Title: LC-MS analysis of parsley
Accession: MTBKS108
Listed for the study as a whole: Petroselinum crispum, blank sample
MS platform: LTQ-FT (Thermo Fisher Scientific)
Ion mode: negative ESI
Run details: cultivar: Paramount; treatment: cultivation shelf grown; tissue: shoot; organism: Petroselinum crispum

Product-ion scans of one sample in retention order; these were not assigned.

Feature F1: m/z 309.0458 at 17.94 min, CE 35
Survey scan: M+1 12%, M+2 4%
m/z=175.0303 | I=16; m/z=132.9211 | I=100; m/z=128.9385 | I=10; m/z=114.9952 | I=4

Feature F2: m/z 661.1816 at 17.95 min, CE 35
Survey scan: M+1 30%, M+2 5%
m/z=644.2752 | I=31; m/z=643.3097 | I=18; m/z=630.3967 | I=100; m/z=629.3226 | I=60; m/z=586.3821 | I=34; m/z=585.1807 | I=24; m/z=568.3904 | I=10; m/z=495.0510 | I=10; m/z=472.2361 | I=50; m/z=471.2172 | I=59

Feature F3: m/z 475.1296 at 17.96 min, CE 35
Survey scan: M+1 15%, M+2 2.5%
m/z=457.5211 | I=100; m/z=430.4170 | I=33; m/z=429.2596 | I=51; m/z=383.9176 | I=19; m/z=347.1072 | I=18; m/z=346.1732 | I=38; m/z=341.1246 | I=23; m/z=324.0483 | I=28; m/z=300.0672 | I=67; m/z=258.9488 | I=22

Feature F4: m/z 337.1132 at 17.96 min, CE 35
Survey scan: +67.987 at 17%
m/z=319.1278 | I=61; m/z=291.0377 | I=16; m/z=283.3040 | I=4; m/z=277.0870 | I=23; m/z=264.9608 | I=9; m/z=247.0337 | I=6; m/z=233.1642 | I=5; m/z=217.2076 | I=9; m/z=191.0272 | I=9; m/z=129.0315 | I=100

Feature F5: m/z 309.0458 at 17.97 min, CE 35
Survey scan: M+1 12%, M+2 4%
m/z=292.1945 | I=13; m/z=182.9767 | I=5; m/z=176.1281 | I=20; m/z=175.1287 | I=11; m/z=133.9510 | I=76; m/z=132.9455 | I=100; m/z=129.8407 | I=13; m/z=129.0321 | I=16; m/z=128.0017 | I=39; m/z=115.0108 | I=9

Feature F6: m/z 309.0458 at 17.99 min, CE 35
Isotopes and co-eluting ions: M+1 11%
m/z=175.0072 | I=20; m/z=132.9481 | I=100; m/z=129.0304 | I=12; m/z=114.9729 | I=6

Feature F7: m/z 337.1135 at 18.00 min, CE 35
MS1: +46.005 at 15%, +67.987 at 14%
m/z=319.2821 | I=31; m/z=295.1425 | I=7; m/z=291.2263 | I=11; m/z=277.0512 | I=33; m/z=217.0946 | I=10; m/z=157.0412 | I=8; m/z=128.9901 | I=100; m/z=101.0723 | I=8

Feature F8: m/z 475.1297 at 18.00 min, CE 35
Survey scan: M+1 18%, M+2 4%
m/z=457.9752 | I=74; m/z=440.1028 | I=23; m/z=433.0592 | I=32; m/z=357.9636 | I=18; m/z=346.8890 | I=52; m/z=346.1397 | I=31; m/z=345.4157 | I=26; m/z=342.2396 | I=23; m/z=332.1451 | I=19; m/z=300.1263 | I=100

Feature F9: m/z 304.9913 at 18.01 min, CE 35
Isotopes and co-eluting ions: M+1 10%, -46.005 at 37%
m/z=258.9851 | I=7; m/z=175.0430 | I=4; m/z=132.9577 | I=100; m/z=114.9175 | I=7

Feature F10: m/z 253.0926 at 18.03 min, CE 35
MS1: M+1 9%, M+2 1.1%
m/z=236.0758 | I=100; m/z=226.2584 | I=15; m/z=221.9841 | I=11; m/z=210.0470 | I=12; m/z=208.1621 | I=70; m/z=191.0252 | I=11; m/z=186.0771 | I=7; m/z=182.0148 | I=9; m/z=179.9107 | I=7; m/z=143.9528 | I=6

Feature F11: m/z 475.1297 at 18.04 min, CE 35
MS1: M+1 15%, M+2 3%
m/z=457.8346 | I=100; m/z=412.8330 | I=54; m/z=402.0135 | I=67; m/z=384.9196 | I=39; m/z=369.1104 | I=34; m/z=341.7007 | I=57; m/z=300.1368 | I=37; m/z=295.1555 | I=53; m/z=271.2786 | I=33; m/z=132.9021 | I=60

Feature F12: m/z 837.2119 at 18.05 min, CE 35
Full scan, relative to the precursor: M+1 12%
m/z=801.1368 | I=30; m/z=739.0285 | I=98; m/z=731.0443 | I=91; m/z=710.7111 | I=69; m/z=702.5449 | I=29; m/z=701.6478 | I=39; m/z=643.3994 | I=38; m/z=495.1741 | I=41; m/z=365.1402 | I=100

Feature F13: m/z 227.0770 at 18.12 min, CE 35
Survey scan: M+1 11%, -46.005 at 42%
m/z=181.0441 | I=100

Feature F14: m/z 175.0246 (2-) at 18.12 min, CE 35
m/z=114.8921 | I=100; m/z=112.9046 | I=7; m/z=84.9168 | I=5; m/z=70.9067 | I=8

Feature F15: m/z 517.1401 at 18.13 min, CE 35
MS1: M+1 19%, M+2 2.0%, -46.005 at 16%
m/z=488.3925 | I=48; m/z=389.2584 | I=73; m/z=373.1598 | I=25; m/z=368.1336 | I=100; m/z=344.2625 | I=56; m/z=342.1805 | I=31; m/z=254.0612 | I=25; m/z=203.0895 | I=23; m/z=176.0181 | I=33; m/z=175.1195 | I=36

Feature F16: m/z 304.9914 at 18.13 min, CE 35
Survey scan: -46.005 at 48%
m/z=259.0822 | I=8; m/z=133.0474 | I=100; m/z=114.9299 | I=7

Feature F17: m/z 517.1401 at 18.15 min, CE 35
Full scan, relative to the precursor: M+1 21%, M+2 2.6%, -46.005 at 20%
m/z=428.9952 | I=8; m/z=418.7346 | I=12; m/z=387.0374 | I=16; m/z=384.2270 | I=5; m/z=337.3907 | I=5; m/z=319.2582 | I=5; m/z=285.3074 | I=9; m/z=175.0036 | I=100

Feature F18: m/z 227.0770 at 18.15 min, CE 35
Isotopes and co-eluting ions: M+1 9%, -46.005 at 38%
m/z=181.0768 | I=100

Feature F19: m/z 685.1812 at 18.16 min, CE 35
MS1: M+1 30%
m/z=667.2071 | I=100; m/z=625.2908 | I=18; m/z=581.2145 | I=11; m/z=539.2244 | I=9; m/z=521.2308 | I=17; m/z=344.9901 | I=10; m/z=342.9957 | I=5; m/z=303.0259 | I=5

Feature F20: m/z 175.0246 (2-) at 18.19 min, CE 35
m/z=130.9476 | I=4; m/z=114.9697 | I=100; m/z=113.0273 | I=7; m/z=70.9455 | I=7

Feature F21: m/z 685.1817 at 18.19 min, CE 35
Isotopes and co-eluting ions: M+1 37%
m/z=667.2444 | I=100; m/z=625.1926 | I=20; m/z=609.2244 | I=5; m/z=581.2271 | I=14; m/z=539.0467 | I=5; m/z=521.3152 | I=26; m/z=362.9550 | I=5; m/z=345.0253 | I=8; m/z=321.0609 | I=7; m/z=303.1768 | I=8

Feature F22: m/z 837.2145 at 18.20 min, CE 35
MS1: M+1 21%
m/z=701.2738 | I=60; m/z=661.0263 | I=12; m/z=644.8123 | I=100

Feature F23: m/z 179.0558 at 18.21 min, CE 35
m/z=161.0018 | I=100; m/z=151.0936 | I=11; m/z=148.8287 | I=10; m/z=135.0488 | I=14; m/z=133.0052 | I=10; m/z=119.0478 | I=32; m/z=116.9483 | I=11; m/z=113.0809 | I=13; m/z=88.9211 | I=34; m/z=86.9508 | I=13

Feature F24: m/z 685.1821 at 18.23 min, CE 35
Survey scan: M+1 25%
m/z=667.1959 | I=100; m/z=625.2225 | I=25; m/z=581.2930 | I=18; m/z=539.1501 | I=4; m/z=521.2497 | I=15; m/z=343.0873 | I=5; m/z=321.1472 | I=4; m/z=303.1072 | I=7

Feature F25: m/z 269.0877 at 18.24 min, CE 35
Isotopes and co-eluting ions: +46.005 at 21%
m/z=225.0847 | I=8; m/z=223.0496 | I=100; m/z=133.0249 | I=20

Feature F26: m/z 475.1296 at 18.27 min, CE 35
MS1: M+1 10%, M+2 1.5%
m/z=456.9539 | I=79; m/z=428.2411 | I=28; m/z=395.1848 | I=17; m/z=385.1689 | I=50; m/z=341.3389 | I=58; m/z=299.0093 | I=65; m/z=296.3193 | I=17; m/z=292.9770 | I=15; m/z=174.9597 | I=24; m/z=132.9848 | I=100

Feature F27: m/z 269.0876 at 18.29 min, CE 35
m/z=225.0342 | I=8; m/z=223.0193 | I=100; m/z=133.0172 | I=18

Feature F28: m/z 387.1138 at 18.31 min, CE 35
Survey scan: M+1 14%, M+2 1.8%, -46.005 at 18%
m/z=341.1804 | I=100

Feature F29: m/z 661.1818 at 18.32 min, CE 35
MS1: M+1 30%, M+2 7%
m/z=643.2869 | I=29; m/z=629.2525 | I=100; m/z=619.3627 | I=9; m/z=601.2813 | I=13; m/z=585.3506 | I=35; m/z=567.2812 | I=15; m/z=513.2932 | I=19; m/z=495.2585 | I=8; m/z=471.2148 | I=70; m/z=453.3878 | I=7

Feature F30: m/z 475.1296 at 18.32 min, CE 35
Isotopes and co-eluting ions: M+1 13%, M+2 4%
m/z=457.2144 | I=54; m/z=455.2206 | I=26; m/z=436.9626 | I=30; m/z=385.2243 | I=100; m/z=357.2000 | I=62; m/z=340.9774 | I=50; m/z=303.0748 | I=33; m/z=299.0439 | I=28; m/z=241.2802 | I=31; m/z=132.9849 | I=93
